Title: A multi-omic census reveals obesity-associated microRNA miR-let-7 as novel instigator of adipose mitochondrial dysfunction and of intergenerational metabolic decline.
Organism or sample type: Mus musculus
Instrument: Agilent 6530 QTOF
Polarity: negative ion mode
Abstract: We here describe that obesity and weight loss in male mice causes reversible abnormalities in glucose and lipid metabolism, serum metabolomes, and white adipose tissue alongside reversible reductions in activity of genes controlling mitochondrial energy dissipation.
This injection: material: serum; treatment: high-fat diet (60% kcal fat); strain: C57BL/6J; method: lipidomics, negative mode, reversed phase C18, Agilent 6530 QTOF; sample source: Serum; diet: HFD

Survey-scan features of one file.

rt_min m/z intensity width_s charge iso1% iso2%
1.33 820.357 2.1e3 7 1 47 -
1.33 219.007 1.7e3 27 - - -
1.33 363.181 1.5e3 5 - - -
1.33 634.342 1.4e3 12 1 47 -
1.33 610.371 1.3e3 5 - - -
1.33 267.097 1.3e3 8 - - -
1.33 506.327 3.2e3 6 1 37 -
1.33 1183.711 1.2e3 6 1 67 -
1.33 335.223 1.1e3 8 - - -
1.34 664.383 1.5e3 8 - - -
1.34 514.326 1.3e3 10 - - -
1.34 239.063 1.3e3 5 - - -
1.35 225.012 2.2e3 3 - - -
1.35 337.238 1.6e3 5 - - -
1.35 902.361 1.3e3 6 - - -
1.36 217.126 2.3e3 14 - - -
1.36 826.372 2.2e3 7 - - -
1.36 155.007 2.1e3 8 - - -
1.36 353.223 2.1e3 5 - - -
1.36 902.354 1.4e3 5 1 55 -
1.36 566.343 1.3e3 14 1 49 -
1.37 469.299 3.4e3 10 - - -
1.37 367.234 2.8e3 7 1 29 -
1.37 209.009 1.7e3 29 - - -
1.37 631.378 1.2e3 6 - - -
1.38 499.305 2.9e3 10 - - -
1.38 299.262 2.5e3 8 - - -
1.38 499.179 2.2e3 3 1 34 -
1.38 319.226 2.0e3 2 - - -
1.38 500.296 1.1e3 6 - - -
1.38 557.357 3.3e3 5 - - -
1.38 224.028 2.5e3 84 - - -
1.38 673.397 2.1e3 9 1 48 -
1.38 456.999 1.7e3 37 - - -
1.38 631.384 1.4e3 11 - - -
1.38 337.233 1.3e3 9 - - -
1.39 221.021 1.9e3 9 - - -
1.39 241.220 1.6e3 28 - - -
1.39 171.099 1.6e3 3 - - -
1.40 305.217 2.3e3 9 - - -
1.40 401.145 1.4e3 3 - - -
1.41 560.303 1.9e3 11 1 40 -
1.41 306.031 1.7e3 30 - - -
1.41 294.184 1.1e3 11 - - -
1.42 373.015 1.6e3 35 - - -
1.43 195.088 1.3e3 8 - - -
1.43 422.141 1.3e3 14 - - -
1.43 295.231 1.2e3 4 - - -
1.43 470.301 1.2e3 11 - - -
1.44 282.255 1.2e3 18 - - -
1.46 454.267 2.5e3 5 - - -
1.46 425.274 2.3e3 11 - - -
1.46 359.003 1.2e3 25 - - -
1.47 650.370 1.6e3 7 1 58 -
1.47 271.229 1.1e3 4 - - -
1.48 283.042 1.3e3 5 - - -
1.48 536.268 2.1e3 7 - - -
1.49 417.324 1.1e3 34 - - -
1.50 305.219 1.5e3 24 - - -
1.52 629.367 2.3e3 36 - - -
1.52 155.005 1.8e3 3 - - -
1.52 319.230 1.1e3 7 - - -
1.52 511.365 2.7e3 7 1 37 -
1.52 556.334 1.9e3 9 - - -
1.55 353.206 2.3e3 15 1 22 -
1.55 171.100 1.4e3 3 - - -
1.56 155.008 1.7e3 4 - - -
1.56 277.188 1.4e3 9 - - -
1.56 551.038 1.3e3 4 - - -
1.57 374.997 2.5e3 68 - - -
1.57 436.287 1.6e3 6 - - -
1.57 130.949 1.3e3 7 - - -
1.57 401.141 1.5e3 4 - - -
1.58 233.031 2.2e3 24 - - -
1.58 195.995 1.3e3 14 - - -
1.59 61.992 3.0e3 24 - - -
1.59 309.180 2.9e3 22 - - -
1.59 292.033 1.5e3 4 - - -
1.60 421.160 2.9e3 25 - - -
1.60 566.383 1.8e3 8 - - -
1.60 411.260 1.2e3 6 - - -
1.61 215.040 1.2e3 16 - - -
1.62 331.191 2.3e3 6 - - -
1.62 389.196 1.5e3 10 - - -
1.62 171.100 1.2e3 6 - - -
1.62 448.179 1.1e3 16 - - -
1.63 382.297 1.9e3 6 - - -
1.63 221.023 1.9e3 4 - - -
1.63 255.018 1.5e3 19 - - -
1.63 379.249 1.5e3 6 - - -
1.63 621.003 1.4e3 22 - - -
1.63 241.219 1.2e3 3 - - -
1.64 585.350 2.6e3 14 1 51 -
1.64 101.004 1.7e3 3 - - -
1.64 423.152 1.7e3 22 - - -
1.64 227.204 1.7e3 52 - - -
1.64 253.033 1.6e3 5 - - -
1.65 213.190 1.8e3 7 - - -
1.65 500.175 1.2e3 23 - - -
1.67 217.126 2.1e3 5 - - -
1.67 340.127 1.5e3 7 - - -
1.67 130.948 1.3e3 11 - - -
1.67 96.973 1.1e3 18 - - -
1.67 469.032 2.7e3 32 1 16 -
1.67 253.040 1.3e3 4 - - -
1.68 225.007 3.1e3 18 - - -
1.68 551.033 1.4e3 26 - - -
1.68 209.006 1.4e3 5 - - -
1.68 425.266 1.1e3 6 - - -
1.70 454.122 1.2e3 22 - - -
1.71 545.018 2.1e3 32 - - -
1.71 376.105 1.7e3 24 - - -
1.71 282.256 1.2e3 15 - - -
1.72 197.967 2.2e3 20 - - -
1.72 423.272 1.6e3 5 1 37 -
1.72 337.230 1.2e3 8 - - -
1.72 209.010 1.1e3 4 - - -
1.72 423.277 1.4e3 8 1 42 -
1.72 203.032 1.3e3 16 - - -
1.72 687.410 1.2e3 10 - - -
1.73 627.020 1.6e3 26 - - -
1.73 132.871 1.5e3 25 - - -
1.74 174.006 2.5e3 24 - - -
1.74 134.869 1.5e3 26 - - -
1.74 277.192 1.3e3 15 - - -
1.74 342.278 1.2e3 6 - - -
1.74 215.037 1.2e3 5 - - -
1.75 159.981 1.8e3 26 - - -
1.75 627.024 1.5e3 3 - - -
1.76 138.023 1.4e3 26 - - -
1.77 541.322 1.9e3 16 1 49 -
1.77 482.156 1.3e3 38 - - -
1.78 291.012 2.4e3 45 - - -
1.79 910.391 1.5e3 15 - - -
1.80 217.126 2.1e3 7 - - -
1.80 292.034 2.1e3 9 - - -
1.80 195.088 1.7e3 17 - - -
1.81 747.389 3.1e3 11 1 32 -
1.81 640.341 1.4e3 12 - - -
1.81 195.998 1.1e3 13 - - -
1.81 225.007 3.4e3 35 - - -
1.81 1351.746 1.5e3 8 - - -
1.81 680.361 1.2e3 6 - - -
1.81 620.334 1.2e3 9 - - -
1.81 764.439 1.2e3 7 - - -
1.82 642.400 2.9e3 8 - - -
1.82 232.980 2.8e3 49 - - -
1.82 568.363 2.7e3 9 - - -
1.82 612.389 2.4e3 8 1 50 -
1.82 415.309 2.2e3 64 1 28 -
1.82 463.288 2.0e3 9 - - -
1.82 240.980 1.2e3 32 - - -
1.83 1629.098 2.5e3 5 1 96 48
1.83 221.025 2.3e3 12 - - -
1.83 101.007 2.2e3 60 - - -
1.83 181.014 2.0e3 8 - - -
1.83 183.011 1.4e3 5 - - -
1.83 1264.728 1.3e3 7 1 52 -
1.83 586.380 1.2e3 7 - - -
1.84 181.075 3.3e3 19 - - -
1.84 358.300 3.0e3 6 1 31 -
1.84 475.215 2.9e3 22 1 30 -
1.84 275.205 2.2e3 6 - - -
1.84 283.039 1.8e3 23 - - -
1.84 303.005 1.4e3 12 - - -
1.84 1352.747 1.1e3 9 1 52 -
1.85 1269.744 3.0e3 8 1 70 -
1.85 155.004 2.1e3 17 - - -
1.86 1263.726 1.8e3 7 - - -
1.86 306.027 1.6e3 3 - - -
1.86 337.238 1.6e3 7 - - -
1.86 559.344 1.5e3 10 - - -
1.86 352.217 1.2e3 33 - - -
1.86 447.207 1.2e3 9 - - -
1.86 203.031 1.2e3 5 - - -
1.86 234.980 2.0e3 15 - - -
1.86 560.336 1.8e3 11 - - -
1.86 419.259 1.7e3 11 - - -
1.86 375.183 1.5e3 11 - - -
1.86 179.020 1.1e3 3 - - -
1.87 556.331 2.0e3 12 - - -
1.87 129.058 1.1e3 10 - - -
1.88 828.388 3.0e3 13 1 42 14
1.88 253.035 1.9e3 31 - - -
1.89 333.208 3.0e3 6 1 27 -
1.89 904.374 2.0e3 13 - - -
1.89 292.031 1.9e3 3 - - -
1.89 197.053 1.9e3 42 - - -
1.89 762.354 1.6e3 10 - - -
1.89 461.297 1.6e3 3 - - -
1.90 643.395 2.1e3 10 - - -
1.90 291.202 1.5e3 11 - - -
1.91 269.093 2.0e3 6 - - -
1.91 461.293 1.9e3 7 1 43 -
1.91 181.012 1.6e3 7 - - -
1.91 335.038 1.5e3 43 - - -
1.91 511.365 1.2e3 10 - - -
1.91 212.103 1.1e3 6 - - -
1.91 437.293 2.7e3 5 1 27 -
1.91 197.055 1.9e3 16 - - -
